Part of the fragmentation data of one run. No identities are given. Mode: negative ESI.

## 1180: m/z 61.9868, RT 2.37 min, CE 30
[61.9867   100]

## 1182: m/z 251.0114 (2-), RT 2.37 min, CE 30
[74.0333   4, 79.9557   100, 182.2515   6, 198.4976   4, 200.5220   6, 203.5201   28, 207.0644   5, 211.0327   54, 211.5349   4, 251.0115   45, 302.1502   4, 342.1089   6, 405.1296   4, 422.0658   7, 498.0182   4]

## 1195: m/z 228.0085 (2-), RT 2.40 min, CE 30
[62.4974   2, 74.7302   1, 79.9557   69, 80.5586   2, 89.2121   2, 129.1381   2, 131.0485   7, 142.3033   2, 148.0389   7, 148.0514   3, 156.0113   3, 188.0299   100, 188.5318   17, 189.0545   9, 228.0099   64, 232.0053   2, 269.0117   34, 270.0135   2, 273.2583   2, 376.0623   8]

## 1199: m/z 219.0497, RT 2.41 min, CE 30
[101.1018   98, 131.9117   91, 137.0230   80, 219.0467   100]

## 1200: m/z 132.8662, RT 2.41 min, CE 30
[57.9483   1, 76.0088   2, 78.9683   2, 132.8661   100]

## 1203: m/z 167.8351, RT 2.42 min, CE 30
[132.8662   100, 167.8350   22]

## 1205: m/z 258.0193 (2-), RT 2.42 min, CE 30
[79.9557   100, 81.0785   2, 82.4189   3, 109.0121   2, 114.2664   2, 119.5699   2, 151.0393   3, 179.0347   2, 193.0500   3, 200.3534   5, 210.5288   84, 218.0403   33, 218.5429   4, 219.8442   8, 221.8409   22, 229.0665   2, 258.0193   77, 343.8262   2, 356.1223   3, 421.0610   5, 435.0744   11, 436.0819   10]

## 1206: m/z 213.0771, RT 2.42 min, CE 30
[63.9608   5, 64.9687   12, 93.0525   1, 96.0754   1, 142.0028   1, 147.0997   5, 149.1151   11, 177.9016   2, 197.9901   2, 200.9275   1, 213.0768   100]

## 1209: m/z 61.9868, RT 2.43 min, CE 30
[61.9868   100]

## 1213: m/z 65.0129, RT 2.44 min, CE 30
[63.7719   1, 64.0050   2, 64.9442   1, 65.0129   100]

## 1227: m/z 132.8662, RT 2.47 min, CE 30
[84.6021   1, 102.1891   2, 111.8039   1, 132.8662   100]

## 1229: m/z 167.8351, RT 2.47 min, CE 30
[132.8661   100, 141.0182   1, 167.8349   18]

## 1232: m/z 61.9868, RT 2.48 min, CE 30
[61.9868   100]

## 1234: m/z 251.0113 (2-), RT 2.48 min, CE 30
[54.5566   5, 63.7300   5, 65.0472   4, 75.0070   7, 79.0325   5, 79.9557   100, 102.1801   4, 161.0233   5, 175.0384   24, 193.0481   5, 203.5215   35, 211.0329   75, 211.5347   6, 243.9384   5, 251.0108   66, 342.1098   9, 421.0567   7, 422.0666   18]

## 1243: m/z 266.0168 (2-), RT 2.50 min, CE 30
[50.3375   5, 65.5464   5, 70.7869   5, 77.9279   5, 79.9557   100, 123.0071   33, 152.6099   6, 218.5274   47, 226.0386   37, 230.9952   33, 266.0168   82, 313.0394   8, 355.8460   6]

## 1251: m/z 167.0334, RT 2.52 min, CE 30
[108.0201   100, 123.0434   23, 132.8662   53, 167.0344   9]

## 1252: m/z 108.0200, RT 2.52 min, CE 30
[69.3288   5, 77.3192   4, 108.0200   100]

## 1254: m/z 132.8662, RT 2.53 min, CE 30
[51.6499   1, 97.5728   2, 132.8661   100]

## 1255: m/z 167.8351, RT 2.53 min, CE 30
[68.8984   1, 80.0489   5, 109.0233   6, 124.0389   2, 124.0480   2, 132.8662   100, 141.0194   1, 167.8353   21]

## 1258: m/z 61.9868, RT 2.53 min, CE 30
[61.9867   100]

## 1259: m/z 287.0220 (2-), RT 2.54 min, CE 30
[52.3006   7, 69.9899   6, 74.1425   7, 79.9557   93, 114.5706   7, 130.9104   7, 195.8524   6, 202.8716   6, 229.6110   8, 239.5314   60, 247.0436   45, 287.0211   100, 345.3652   7, 493.0795   8, 504.1205   7, 526.7381   9]

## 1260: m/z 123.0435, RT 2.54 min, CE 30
[53.5187   9, 84.7552   8, 90.2290   9, 108.0199   100]

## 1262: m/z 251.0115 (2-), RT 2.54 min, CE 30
[63.3510   3, 72.3489   4, 75.0073   7, 79.9557   100, 80.9634   3, 92.7062   3, 98.8105   4, 132.6337   3, 137.0234   4, 141.4829   3, 175.0386   19, 179.1299   3, 193.0489   16, 201.8100   5, 203.5208   34, 211.0328   77, 211.5347   5, 251.0109   60, 342.1084   13, 402.6805   4, 421.0580   6, 422.0638   15]

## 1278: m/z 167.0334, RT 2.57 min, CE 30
[95.0488   1, 108.0200   100, 123.0434   28, 132.8661   37, 167.0347   6]

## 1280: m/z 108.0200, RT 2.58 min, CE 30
[74.9276   3, 75.9528   3, 108.0200   100]

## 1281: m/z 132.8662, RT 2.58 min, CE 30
[52.5449   2, 104.9624   2, 132.8662   100]

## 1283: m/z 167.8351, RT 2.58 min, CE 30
[80.0485   2, 82.9578   1, 108.0207   2, 109.0235   6, 124.0471   1, 132.8661   100, 141.0200   1, 167.8353   17]

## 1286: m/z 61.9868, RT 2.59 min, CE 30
[61.9868   100]

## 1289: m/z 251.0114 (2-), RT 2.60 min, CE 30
[51.1027   3, 63.6463   3, 75.0074   4, 79.9557   100, 80.9545   3, 100.1491   3, 128.9113   3, 175.0384   6, 193.0494   4, 202.5554   5, 203.5207   31, 204.9518   3, 211.0328   55, 211.5339   6, 224.3561   3, 251.0111   52, 342.1084   11, 347.1203   3, 421.0599   6, 422.0668   13]

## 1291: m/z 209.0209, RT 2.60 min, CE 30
[54.0726   94, 64.3449   90, 65.0745   93, 118.4117   85, 152.3268   100]

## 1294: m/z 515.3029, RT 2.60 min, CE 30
[57.2551   3, 62.0010   1, 128.8233   1, 515.3035   100]

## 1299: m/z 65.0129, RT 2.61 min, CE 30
[64.0051   2, 64.9440   1, 65.0129   100]

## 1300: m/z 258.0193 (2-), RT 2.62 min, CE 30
[52.8262   5, 70.4754   5, 79.9558   100, 103.4911   4, 182.4946   5, 210.5292   80, 218.0407   29, 219.8448   25, 221.8408   42, 228.7996   5, 258.0186   65, 435.0721   10]

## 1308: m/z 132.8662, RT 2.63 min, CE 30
[63.1352   1, 71.5275   1, 77.6958   1, 86.3973   1, 97.7647   1, 107.8124   1, 124.3156   1, 132.8662   100]

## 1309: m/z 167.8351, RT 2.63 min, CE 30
[66.2130   1, 85.1705   1, 132.2194   1, 132.8661   100, 155.5656   1, 159.2169   1, 167.8347   19]

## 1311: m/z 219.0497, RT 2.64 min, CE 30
[51.9059   8, 64.9527   11, 137.0231   9, 173.0441   20, 175.0387   9, 199.0403   15, 201.0356   9, 219.0470   100]

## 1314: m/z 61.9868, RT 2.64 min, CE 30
[61.9868   100]

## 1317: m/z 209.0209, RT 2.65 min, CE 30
[59.5031   48, 68.6918   50, 89.5875   52, 121.8987   49, 133.7270   52, 137.0596   100, 145.5378   53, 202.5488   66]

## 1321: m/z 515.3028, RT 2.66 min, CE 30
[96.9585   1, 202.9657   1, 351.8418   1, 515.3033   100]

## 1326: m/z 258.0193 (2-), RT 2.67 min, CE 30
[63.6247   3, 65.2917   3, 65.7030   2, 79.9557   100, 80.5501   2, 90.5889   2, 129.5379   3, 167.0531   3, 200.3505   6, 210.5069   3, 210.5289   65, 211.0305   4, 218.0411   27, 219.8439   14, 221.8408   21, 236.2621   3, 258.0196   59, 356.1263   3, 407.0772   4, 421.0597   5, 435.0731   11, 436.0809   6]

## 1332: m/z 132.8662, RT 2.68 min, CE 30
[52.0580   2, 72.9095   2, 74.0180   1, 81.9116   2, 108.0893   2, 132.8662   100]

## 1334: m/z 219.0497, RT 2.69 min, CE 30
[78.9300   66, 89.9701   71, 184.8573   67, 187.1069   71, 219.0470   100]

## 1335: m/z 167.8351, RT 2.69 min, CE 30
[123.0585   1, 132.8662   100, 153.0053   1, 167.8347   19]

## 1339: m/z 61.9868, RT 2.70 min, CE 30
[61.9868   100]

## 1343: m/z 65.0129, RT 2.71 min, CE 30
[64.0050   2, 65.0129   100]

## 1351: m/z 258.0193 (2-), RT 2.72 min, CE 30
[78.2932   2, 79.9557   100, 109.7188   2, 193.5193   2, 200.3518   4, 202.0006   2, 210.5288   80, 211.0305   4, 218.0405   31, 218.5422   5, 219.8445   12, 221.8412   25, 258.0189   66, 304.2140   2, 348.5779   3, 355.1169   4, 407.0769   5, 421.0609   4, 435.0732   17, 436.0799   3, 463.4592   2, 503.4052   3]

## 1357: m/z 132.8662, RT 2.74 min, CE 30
[51.3346   2, 54.3662   2, 131.2083   2, 132.8661   100]

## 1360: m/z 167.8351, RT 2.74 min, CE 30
[132.8661   100, 167.8350   19]

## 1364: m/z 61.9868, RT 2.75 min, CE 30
[61.9868   100]

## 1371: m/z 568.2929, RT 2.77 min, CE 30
[51.9587   1, 84.1163   1, 96.9584   12, 313.8505   2, 508.2729   18, 568.2928   100]

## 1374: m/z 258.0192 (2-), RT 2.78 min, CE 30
[57.8347   2, 79.9557   100, 96.7229   2, 120.2093   2, 163.8815   2, 189.0060   2, 200.3500   4, 210.5290   86, 211.0308   9, 218.0403   34, 219.8445   5, 221.8419   22, 258.0193   60, 355.1155   4, 356.1238   2, 377.7178   2, 407.0804   3, 421.0583   5, 435.0734   12]

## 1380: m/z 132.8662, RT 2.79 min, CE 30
[132.8662   100, 132.8977   2]

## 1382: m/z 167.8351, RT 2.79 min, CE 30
[132.8661   100, 141.0190   1, 144.0497   1, 153.0052   1, 167.8351   19]

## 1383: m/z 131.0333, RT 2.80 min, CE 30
[50.6124   8, 50.7496   9, 74.9477   10, 87.0437   100, 114.1774   11, 116.3419   9, 131.0337   16]

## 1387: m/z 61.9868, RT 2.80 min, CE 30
[61.9868   100]

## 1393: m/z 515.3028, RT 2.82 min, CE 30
[57.2551   3, 96.9584   2, 128.8217   1, 128.8333   1, 197.3463   2, 515.3029   100]

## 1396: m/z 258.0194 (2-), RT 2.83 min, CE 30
[66.1316   2, 79.9557   100, 96.9589   2, 121.7407   2, 151.0381   3, 200.3593   4, 210.5289   66, 211.0312   6, 218.0408   31, 219.8441   4, 221.8407   14, 225.1415   2, 258.0190   56, 266.1758   2, 280.3831   2, 281.8149   2, 355.1158   3, 356.1237   2, 407.0779   4, 421.0551   7, 435.0716   12, 436.0815   9]

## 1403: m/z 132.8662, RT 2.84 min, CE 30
[77.7727   2, 86.1849   2, 132.8661   100]

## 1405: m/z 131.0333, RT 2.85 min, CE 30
[52.1242   8, 52.7482   8, 84.3676   8, 87.0436   100, 112.0593   8, 131.0337   9]

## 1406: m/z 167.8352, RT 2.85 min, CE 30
[96.0069   1, 132.8662   100, 167.8353   19]

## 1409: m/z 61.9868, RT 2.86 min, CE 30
[61.9868   100]

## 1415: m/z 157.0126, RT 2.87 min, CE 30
[86.3794   24, 113.0230   100, 138.5057   24]

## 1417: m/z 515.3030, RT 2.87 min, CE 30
[57.2551   3, 57.2586   1, 96.9582   1, 128.8222   1, 128.8335   1, 197.3443   2, 515.3028   100]

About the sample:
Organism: Homo sapiens
Acquired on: Thermo Q Exactive Plus Orbitrap
Study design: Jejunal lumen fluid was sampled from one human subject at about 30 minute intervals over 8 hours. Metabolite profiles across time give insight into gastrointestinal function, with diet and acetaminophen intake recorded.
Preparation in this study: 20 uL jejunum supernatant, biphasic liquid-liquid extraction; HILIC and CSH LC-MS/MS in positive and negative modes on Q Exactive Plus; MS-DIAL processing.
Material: jejunum lumen supernatant
Time: time point 12
Method: HILIC, negative mode
Run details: factor: Time point 12
Study: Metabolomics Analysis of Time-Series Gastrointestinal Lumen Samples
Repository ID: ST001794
